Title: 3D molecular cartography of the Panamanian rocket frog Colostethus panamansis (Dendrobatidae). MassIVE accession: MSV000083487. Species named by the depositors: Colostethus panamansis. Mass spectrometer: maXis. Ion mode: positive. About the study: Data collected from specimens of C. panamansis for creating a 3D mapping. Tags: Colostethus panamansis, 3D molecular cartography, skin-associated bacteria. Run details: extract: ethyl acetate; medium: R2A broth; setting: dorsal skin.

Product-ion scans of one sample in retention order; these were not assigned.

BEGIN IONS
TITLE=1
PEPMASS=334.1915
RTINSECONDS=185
159.136 999
130.068 192
149.081 154
175.143 140
253.156 123
202.149 122
126.073 105
105.044 103
181.078 101
195.101 87
201.122 86
189.034 83
255.176 77
285.185 76
128.129 74
273.189 73
189.127 72
252.169 70
152.061 68
159.109 67
168.094 66
108.096 65
END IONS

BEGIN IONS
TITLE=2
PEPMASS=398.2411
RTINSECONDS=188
110.088 999
223.188 847
178.160 810
251.188 288
224.192 171
206.159 141
117.070 107
150.082 92
127.113 90
179.163 90
189.122 83
201.125 81
183.140 80
120.114 78
111.060 76
362.242 75
362.051 75
138.076 73
120.093 72
111.090 71
266.025 71
167.105 70
END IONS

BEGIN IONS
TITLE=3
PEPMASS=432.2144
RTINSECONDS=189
189.115 999
173.083 326
387.252 114
328.192 93
231.136 83
190.121 78
124.097 65
125.093 64
370.231 64
213.121 56
286.188 54
295.195 52
127.104 51
141.120 51
153.128 50
185.123 47
145.083 42
316.171 41
END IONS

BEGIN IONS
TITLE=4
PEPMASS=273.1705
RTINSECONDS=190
144.088 999
116.087 320
128.089 181
112.065 180
175.147 128
117.094 116
190.987 107
168.131 104
142.109 103
122.092 100
257.202 95
225.160 94
212.140 89
179.143 86
135.106 83
149.097 83
138.115 80
129.126 76
177.970 76
108.098 76
247.186 76
193.165 74
END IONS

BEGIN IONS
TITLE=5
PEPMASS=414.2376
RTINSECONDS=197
244.162 999
155.102 351
127.105 308
147.099 294
227.139 263
301.197 234
143.104 217
189.117 187
396.251 172
110.086 133
288.159 124
130.072 119
268.174 110
215.093 105
286.186 101
212.142 100
241.148 96
171.106 94
197.156 93
312.196 92
358.257 89
267.701 88
END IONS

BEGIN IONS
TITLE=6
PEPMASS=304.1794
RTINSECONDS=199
129.121 999
189.115 141
130.069 129
130.108 119
145.078 113
115.069 106
150.112 104
225.164 94
147.108 93
136.140 92
123.113 92
302.176 85
112.101 79
235.147 79
268.182 79
201.150 78
213.078 78
248.169 77
180.133 77
191.115 77
273.185 77
105.070 76
END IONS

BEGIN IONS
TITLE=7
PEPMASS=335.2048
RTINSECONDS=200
159.135 999
253.158 247
189.115 214
226.148 145
150.085 141
148.084 124
173.151 101
275.014 97
98.987 95
225.158 94
324.240 94
115.100 88
130.106 87
224.164 86
244.193 86
197.125 86
220.130 85
279.184 85
305.692 84
311.243 77
140.087 74
207.146 72
END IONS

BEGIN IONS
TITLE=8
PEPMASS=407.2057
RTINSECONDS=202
227.137 999
371.200 586
325.189 475
323.173 397
230.172 277
335.177 262
116.087 240
355.201 204
324.236 176
353.189 175
227.170 164
326.216 159
97.045 148
112.067 143
324.196 141
322.222 138
98.078 136
246.124 134
241.120 133
212.127 130
145.085 129
390.283 127
END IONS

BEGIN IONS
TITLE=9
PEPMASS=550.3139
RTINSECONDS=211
514.318 999
304.212 700
209.160 597
436.274 537
515.327 462
496.301 428
179.144 395
532.322 348
207.144 276
353.251 252
372.246 237
268.208 211
467.317 209
437.281 204
497.308 174
334.229 170
454.280 162
292.208 157
316.213 152
452.251 152
305.211 141
401.296 139
END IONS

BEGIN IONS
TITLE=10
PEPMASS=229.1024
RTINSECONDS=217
141.087 999
169.085 202
211.100 201
120.098 158
166.125 133
202.998 110
166.976 79
130.948 78
111.072 78
196.085 75
159.098 71
103.069 65
163.930 65
158.117 65
220.126 64
130.118 63
169.153 63
183.102 63
193.127 62
194.971 61
139.068 60
114.076 57
END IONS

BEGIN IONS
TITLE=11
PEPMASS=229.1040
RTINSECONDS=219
141.087 999
211.102 199
184.981 187
142.088 186
203.000 182
169.086 149
181.125 120
196.096 115
166.966 112
155.101 112
105.045 99
212.004 99
190.004 94
167.077 92
179.143 86
160.048 79
156.101 78
120.096 77
215.155 72
111.069 71
146.088 70
170.090 70
END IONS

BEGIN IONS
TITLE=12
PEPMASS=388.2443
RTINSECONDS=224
179.144 999
304.214 809
207.143 514
209.161 478
334.228 244
352.240 163
305.211 119
110.082 102
180.148 99
316.211 95
153.089 94
156.102 90
210.165 89
191.146 82
226.188 79
353.238 78
111.058 72
208.150 68
370.241 66
98.112 65
286.194 65
276.201 61
END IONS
